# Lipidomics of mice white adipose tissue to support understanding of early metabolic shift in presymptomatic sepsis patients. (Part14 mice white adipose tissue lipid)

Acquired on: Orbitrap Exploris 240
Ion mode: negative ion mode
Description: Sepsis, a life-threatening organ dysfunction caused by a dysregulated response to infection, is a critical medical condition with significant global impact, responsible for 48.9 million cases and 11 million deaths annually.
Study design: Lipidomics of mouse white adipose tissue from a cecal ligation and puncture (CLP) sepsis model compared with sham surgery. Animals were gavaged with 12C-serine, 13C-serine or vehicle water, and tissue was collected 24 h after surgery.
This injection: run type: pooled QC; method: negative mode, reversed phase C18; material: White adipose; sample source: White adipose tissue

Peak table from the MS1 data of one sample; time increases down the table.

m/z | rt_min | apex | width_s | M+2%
1395.573 | 14.45 | 7.4e5 | 3 | -
875.144 | 14.45 | 6.8e5 | 5 | -
1443.235 | 14.45 | 6.3e5 | 6 | -
1399.567 | 14.45 | 6.2e5 | 3 | -
378.918 | 14.45 | 6.0e5 | 46 | -
804.195 | 14.45 | 5.5e5 | 3 | -
310.931 | 14.45 | 4.4e5 | 100 | -
953.233 | 14.45 | 4.0e5 | 5 | -
1429.329 | 14.45 | 3.5e5 | 5 | -
1083.150 | 14.45 | 3.0e5 | 4 | -
1099.272 | 14.46 | 2.3e6 | 3 | 92
1233.256 | 14.46 | 2.2e6 | 5 | -
1457.203 | 14.46 | 1.5e6 | 10 | -
965.194 | 14.46 | 1.5e6 | 5 | 100
1476.209 | 14.46 | 1.4e6 | 8 | 92
1174.292 | 14.46 | 1.3e6 | 3 | 77
298.047 | 14.46 | 1.0e6 | 4 | -
203.087 | 14.46 | 9.9e5 | 6 | -
299.043 | 14.46 | 8.2e5 | 4 | -
1026.253 | 14.46 | 7.6e5 | 4 | 52
1342.265 | 14.46 | 7.6e5 | 7 | -
877.214 | 14.46 | 7.1e5 | 5 | 66
1254.214 | 14.46 | 5.7e5 | 24 | -
1480.199 | 14.46 | 5.5e5 | 8 | -
1025.249 | 14.46 | 5.5e5 | 5 | -
304.914 | 14.46 | 5.2e5 | 8 | -
1264.141 | 14.46 | 4.4e5 | 8 | -
201.071 | 14.46 | 3.6e5 | 3 | -
349.343 | 14.46 | 3.3e5 | 3 | -
206.997 | 14.46 | 3.1e5 | 3 | -
1408.323 | 14.46 | 3.1e5 | 5 | -
349.592 | 14.46 | 2.7e5 | 3 | -
1265.139 | 14.47 | 5.6e5 | 10 | 48
803.196 | 14.47 | 4.8e5 | 4 | -
1495.268 | 14.47 | 4.2e5 | 6 | -
203.074 | 14.47 | 3.8e5 | 5 | -
446.905 | 14.47 | 3.6e5 | 6 | -
514.893 | 14.47 | 3.1e5 | 6 | -
1279.281 | 14.47 | 2.9e5 | 14 | -
1497.260 | 14.47 | 2.8e5 | 4 | -
873.706 | 14.48 | 2.7e5 | 4 | -
1010.131 | 14.48 | 2.7e5 | 9 | -
682.591 | 14.48 | 2.6e5 | 3 | -
1427.340 | 14.49 | 3.6e5 | 6 | -
1481.203 | 14.49 | 2.7e5 | 8 | -
1487.229 | 14.50 | 9.4e5 | 5 | 41
1362.211 | 14.53 | 1.3e6 | 11 | 91
1361.207 | 14.53 | 9.4e5 | 6 | -
1283.194 | 14.53 | 7.3e5 | 10 | -
1383.109 | 14.53 | 3.3e5 | 4 | 94
1253.214 | 14.57 | 1.2e6 | 23 | -
1314.208 | 14.57 | 4.1e5 | 7 | 50
694.635 | 14.57 | 2.7e5 | 5 | -
858.704 | 14.57 | 2.6e5 | 4 | -
1164.163 | 14.58 | 3.6e5 | 7 | -
1373.164 | 14.58 | 2.9e5 | 7 | -
1331.305 | 14.59 | 7.2e5 | 5 | -
311.169 | 14.59 | 4.3e5 | 420 | -
724.646 | 14.59 | 4.3e5 | 4 | -
1360.263 | 14.59 | 4.2e5 | 4 | -
1259.343 | 14.59 | 3.0e5 | 3 | 95
1228.224 | 14.59 | 2.6e5 | 7 | -
1332.172 | 14.60 | 7.1e5 | 5 | 81
1426.340 | 14.60 | 5.0e5 | 4 | 83
1330.173 | 14.60 | 3.5e5 | 5 | -
1119.208 | 14.60 | 2.6e5 | 9 | -
1097.201 | 14.61 | 2.4e6 | 6 | 96
1342.187 | 14.61 | 1.1e6 | 5 | 86
1025.162 | 14.61 | 1.0e6 | 10 | 101
1381.302 | 14.61 | 7.0e5 | 3 | -
1350.233 | 14.61 | 5.8e5 | 5 | -
1341.194 | 14.61 | 5.4e5 | 4 | -
1223.228 | 14.61 | 4.7e5 | 6 | -
1346.192 | 14.61 | 4.6e5 | 4 | -
1340.189 | 14.61 | 3.9e5 | 4 | -
738.661 | 14.61 | 2.7e5 | 5 | -
1225.226 | 14.62 | 6.6e5 | 6 | 59
1301.244 | 14.62 | 6.3e5 | 6 | -
736.646 | 14.63 | 3.5e5 | 4 | -
680.620 | 14.66 | 1.1e6 | 3 | -
710.630 | 14.66 | 9.4e5 | 4 | 22
1484.342 | 14.66 | 4.4e5 | 3 | -
226.966 | 14.66 | 2.9e5 | 32 | -
700.601 | 14.66 | 2.9e5 | 3 | -
1486.354 | 14.67 | 2.5e6 | 4 | -
240.059 | 14.67 | 2.2e6 | 4 | -
241.056 | 14.67 | 1.8e6 | 4 | -
1173.289 | 14.67 | 1.7e6 | 3 | -
387.097 | 14.67 | 1.2e6 | 4 | 18
298.047 | 14.67 | 9.8e5 | 4 | -
1249.307 | 14.67 | 8.1e5 | 3 | 38
951.233 | 14.67 | 8.0e5 | 4 | 72
1099.273 | 14.67 | 6.4e5 | 4 | 89
877.213 | 14.67 | 5.6e5 | 5 | 94
1247.306 | 14.67 | 5.4e5 | 4 | -
299.043 | 14.67 | 5.3e5 | 4 | -
1473.118 | 14.67 | 4.4e5 | 4 | -
1469.610 | 14.67 | 4.4e5 | 3 | -
1025.252 | 14.67 | 3.9e5 | 4 | 96
1493.352 | 14.67 | 3.3e5 | 3 | -
1495.363 | 14.67 | 2.8e5 | 5 | -
206.997 | 14.67 | 2.7e5 | 3 | -
367.848 | 14.67 | 2.7e5 | 3 | -
202.079 | 14.69 | 2.7e6 | 5 | -
203.087 | 14.69 | 9.1e5 | 4 | -
242.943 | 14.69 | 7.0e5 | 99 | -
1313.183 | 14.69 | 5.2e5 | 4 | -
1472.560 | 14.69 | 3.5e5 | 3 | -
803.196 | 14.69 | 3.5e5 | 5 | -
203.074 | 14.69 | 3.4e5 | 4 | -
1379.227 | 14.70 | 3.0e5 | 44 | -
1224.131 | 14.70 | 2.9e5 | 6 | -
916.700 | 14.72 | 6.0e5 | 6 | 23
1298.167 | 14.74 | 3.7e5 | 3 | -
1451.263 | 14.74 | 2.9e5 | 18 | -
1499.158 | 14.75 | 4.3e5 | 6 | -
1313.207 | 14.75 | 4.1e5 | 8 | -
1434.211 | 14.76 | 3.5e5 | 8 | 108
1174.290 | 14.81 | 9.0e5 | 4 | 64
1173.290 | 14.81 | 7.2e5 | 4 | -
1301.246 | 14.82 | 7.2e5 | 8 | -
1224.228 | 14.82 | 6.7e5 | 7 | 99
1223.228 | 14.82 | 5.1e5 | 8 | -
1416.224 | 14.83 | 1.0e6 | 3 | 75
1426.249 | 14.83 | 7.2e5 | 3 | 52
875.145 | 14.83 | 7.2e5 | 5 | 74
1285.194 | 14.83 | 7.0e5 | 10 | -
1312.201 | 14.83 | 6.5e5 | 10 | -
1414.226 | 14.83 | 6.2e5 | 3 | -
1405.327 | 14.83 | 5.1e5 | 3 | 108
1424.252 | 14.83 | 4.4e5 | 3 | -
789.145 | 14.83 | 2.9e5 | 3 | -
1314.208 | 14.83 | 2.6e5 | 8 | -
1097.201 | 14.84 | 2.5e6 | 5 | -
1176.179 | 14.84 | 1.1e6 | 5 | -
803.105 | 14.84 | 6.2e5 | 6 | 70
1406.191 | 14.84 | 5.0e5 | 3 | 82
1287.192 | 14.84 | 4.7e5 | 9 | -
1283.194 | 14.84 | 4.3e5 | 10 | -
894.156 | 14.84 | 2.9e5 | 7 | 49
1118.210 | 14.84 | 2.7e5 | 5 | -
893.154 | 14.84 | 2.6e5 | 10 | -
1085.128 | 14.85 | 1.3e6 | 6 | 97
1175.179 | 14.85 | 9.0e5 | 6 | -
1178.178 | 14.85 | 7.1e5 | 7 | 30
1455.320 | 14.85 | 4.7e5 | 3 | -
1323.326 | 14.87 | 4.6e5 | 5 | 49
1444.184 | 14.87 | 4.1e5 | 21 | -
225.025 | 14.88 | 2.3e6 | 4 | -
240.059 | 14.88 | 7.2e5 | 4 | -
241.056 | 14.88 | 6.9e5 | 4 | -
951.233 | 14.88 | 6.2e5 | 5 | 70
1489.284 | 14.88 | 5.9e5 | 13 | 66
298.047 | 14.88 | 5.7e5 | 4 | -
1025.252 | 14.88 | 4.7e5 | 4 | 90
299.043 | 14.88 | 3.8e5 | 4 | -
1487.287 | 14.88 | 3.5e5 | 12 | -
1321.328 | 14.88 | 3.4e5 | 5 | -
694.635 | 14.89 | 1.6e6 | 5 | 13
684.607 | 14.90 | 3.0e5 | 5 | 39
1439.192 | 14.91 | 7.1e5 | 22 | -
1453.261 | 14.94 | 3.5e5 | 9 | -
1451.262 | 14.95 | 2.6e5 | 9 | -
1303.243 | 14.96 | 4.7e5 | 5 | 43
1242.278 | 14.96 | 2.9e5 | 4 | 75
1223.227 | 14.96 | 2.6e5 | 5 | -
461.116 | 14.97 | 5.7e5 | 5 | 27
1301.244 | 14.97 | 4.3e5 | 5 | -
1225.226 | 14.97 | 4.2e5 | 5 | 55
1381.222 | 14.98 | 4.5e5 | 37 | 59
1372.197 | 14.99 | 3.8e5 | 3 | -
743.139 | 15.06 | 1.7e6 | 9 | 60
967.194 | 15.06 | 2.7e5 | 15 | -
224.028 | 15.07 | 1.9e6 | 3 | 5
297.047 | 15.07 | 1.9e6 | 3 | -
225.025 | 15.07 | 1.5e6 | 3 | -
1277.301 | 15.07 | 5.7e5 | 7 | -
240.059 | 15.07 | 5.0e5 | 5 | -
1488.291 | 15.07 | 4.8e5 | 11 | -
1322.329 | 15.07 | 4.4e5 | 4 | 74
1101.271 | 15.07 | 4.0e5 | 5 | 27
241.056 | 15.07 | 3.8e5 | 4 | -
298.047 | 15.07 | 3.6e5 | 4 | -
1321.328 | 15.07 | 3.4e5 | 4 | -
1099.273 | 15.07 | 3.0e5 | 5 | -
965.195 | 15.07 | 3.0e5 | 17 | -
1025.253 | 15.08 | 4.2e5 | 4 | 93
1447.965 | 15.22 | 1.2e6 | 4 | 44
1469.946 | 15.22 | 3.5e5 | 4 | 45
239.060 | 15.24 | 2.6e6 | 5 | -
313.078 | 15.24 | 1.6e6 | 5 | 14
224.027 | 15.24 | 1.3e6 | 3 | 7
297.047 | 15.24 | 1.0e6 | 4 | -
225.025 | 15.24 | 1.0e6 | 3 | -
1025.162 | 15.24 | 4.9e5 | 5 | 100
240.059 | 15.24 | 3.4e5 | 5 | -
1099.271 | 15.24 | 2.7e5 | 5 | 105
313.078 | 15.41 | 1.1e6 | 5 | 14
297.047 | 15.41 | 6.3e5 | 4 | -
224.027 | 15.42 | 7.7e5 | 3 | -
225.025 | 15.42 | 5.8e5 | 3 | -
1449.980 | 15.45 | 6.1e5 | 5 | 44
224.027 | 15.57 | 4.4e5 | 3 | -
297.047 | 15.57 | 4.0e5 | 5 | -
225.025 | 15.57 | 3.3e5 | 3 | -
1451.996 | 15.67 | 2.7e5 | 5 | 41
223.028 | 15.73 | 2.1e6 | 4 | -
297.047 | 15.73 | 2.6e5 | 4 | -
224.027 | 15.73 | 2.6e5 | 4 | -
223.028 | 15.86 | 1.5e6 | 5 | -
261.892 | 19.10 | 2.9e5 | 282 | -
238.932 | 20.96 | 2.7e5 | 240 | -
306.919 | 20.98 | 3.5e5 | 168 | -
235.926 | 21.01 | 1.1e6 | 11 | -
249.978 | 21.01 | 7.1e5 | 79 | -
439.888 | 21.01 | 4.5e5 | 7 | -
507.875 | 21.01 | 3.2e5 | 7 | -
643.850 | 21.01 | 2.9e5 | 6 | -
202.079 | 21.02 | 9.5e5 | 8 | -
294.953 | 21.02 | 8.1e5 | 9 | 15
371.901 | 21.02 | 5.3e5 | 16 | -
203.087 | 21.02 | 3.5e5 | 8 | -
498.915 | 21.02 | 3.1e5 | 6 | -
702.877 | 21.02 | 2.8e5 | 5 | -
860.848 | 21.02 | 2.7e5 | 5 | -
248.960 | 21.03 | 1.8e6 | 8 | -
316.948 | 21.03 | 1.7e6 | 7 | -
452.922 | 21.03 | 1.3e6 | 6 | 3
588.897 | 21.03 | 1.2e6 | 6 | 5
384.935 | 21.03 | 1.2e6 | 7 | -
362.941 | 21.03 | 1.1e6 | 7 | 15
520.910 | 21.03 | 1.1e6 | 7 | 5
656.885 | 21.03 | 7.3e5 | 6 | -
724.872 | 21.03 | 5.8e5 | 5 | -
718.854 | 21.03 | 5.0e5 | 6 | -
604.871 | 21.03 | 4.4e5 | 5 | -
792.859 | 21.03 | 4.4e5 | 5 | -
446.905 | 21.03 | 4.3e5 | 10 | -
566.903 | 21.03 | 4.3e5 | 6 | 18
430.928 | 21.03 | 4.1e5 | 7 | 13
672.858 | 21.03 | 3.7e5 | 5 | -
536.884 | 21.03 | 3.4e5 | 6 | -
740.846 | 21.03 | 3.3e5 | 5 | -
468.896 | 21.03 | 2.9e5 | 7 | -
226.966 | 21.04 | 8.9e5 | 10 | 14
514.893 | 21.04 | 5.7e5 | 8 | -
650.867 | 21.04 | 5.4e5 | 6 | -
582.880 | 21.04 | 5.1e5 | 7 | 7
786.841 | 21.04 | 3.5e5 | 5 | -
634.890 | 21.04 | 3.4e5 | 6 | 24
808.833 | 21.04 | 2.7e5 | 5 | -
378.918 | 21.05 | 7.1e5 | 11 | -
310.931 | 21.06 | 4.1e5 | 16 | -
242.943 | 21.13 | 5.5e5 | 29 | -
239.949 | 21.19 | 6.4e5 | 6 | -
249.978 | 21.39 | 1.1e6 | 3 | -
352.853 | 21.74 | 3.4e5 | 3 | -
